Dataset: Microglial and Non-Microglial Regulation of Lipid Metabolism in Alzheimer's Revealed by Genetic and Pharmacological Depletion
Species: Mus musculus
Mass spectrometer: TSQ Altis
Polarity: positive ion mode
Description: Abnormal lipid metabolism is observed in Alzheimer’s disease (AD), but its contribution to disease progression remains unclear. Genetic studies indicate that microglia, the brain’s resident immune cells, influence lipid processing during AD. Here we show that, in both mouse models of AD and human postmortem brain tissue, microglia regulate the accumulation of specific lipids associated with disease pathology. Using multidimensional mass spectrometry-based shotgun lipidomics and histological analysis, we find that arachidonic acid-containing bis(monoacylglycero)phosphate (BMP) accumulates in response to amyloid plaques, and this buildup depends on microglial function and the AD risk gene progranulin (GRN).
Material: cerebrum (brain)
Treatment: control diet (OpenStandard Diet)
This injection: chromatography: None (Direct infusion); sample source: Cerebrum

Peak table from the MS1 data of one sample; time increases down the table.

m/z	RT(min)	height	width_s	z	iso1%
901.3	5.08	2.6e5	250	-	-
659.6	5.08	2.5e5	274	-	-
657.0	5.08	2.0e5	4	-	-
626.2	5.08	1.8e5	10	-	-
727.0	5.09	2.6e5	249	-	-
689.6	5.09	2.5e5	253	-	-
980.0	5.09	2.5e5	264	-	-
606.5	5.09	1.8e5	281	-	-
604.0	5.09	1.8e5	6	-	-
649.2	5.09	1.7e5	258	-	-
637.2	5.10	2.7e5	67	-	-
946.5	5.10	2.7e5	274	-	-
987.1	5.10	2.6e5	291	-	-
998.2	5.10	2.4e5	275	-	-
936.2	5.12	2.5e5	10	-	-
928.0	5.12	2.4e5	10	-	-
969.2	5.12	2.2e5	249	-	-
618.7	5.12	2.1e5	17	-	-
607.0	5.12	1.7e5	267	-	-
929.4	5.13	2.5e5	256	-	-
939.9	5.13	2.5e5	271	-	-
989.0	5.13	2.4e5	273	-	-
714.9	5.13	2.3e5	254	-	-
664.2	5.13	2.1e5	282	-	-
947.7	5.14	2.8e5	252	-	-
945.3	5.14	2.7e5	252	-	-
971.5	5.14	2.6e5	256	-	-
662.9	5.14	2.4e5	15	-	-
996.8	5.14	2.2e5	10	-	-
905.2	5.14	2.2e5	6	-	-
953.2	5.14	2.1e5	7	-	-
643.3	5.14	2.1e5	268	-	-
937.9	5.16	2.8e5	13	-	-
981.5	5.16	2.7e5	304	-	-
995.4	5.16	2.6e5	279	-	-
932.8	5.16	2.1e5	8	-	-
685.9	5.16	1.7e5	10	-	-
912.1	5.17	2.8e5	6	-	-
969.8	5.17	2.5e5	261	-	-
931.2	5.17	2.4e5	9	1	91
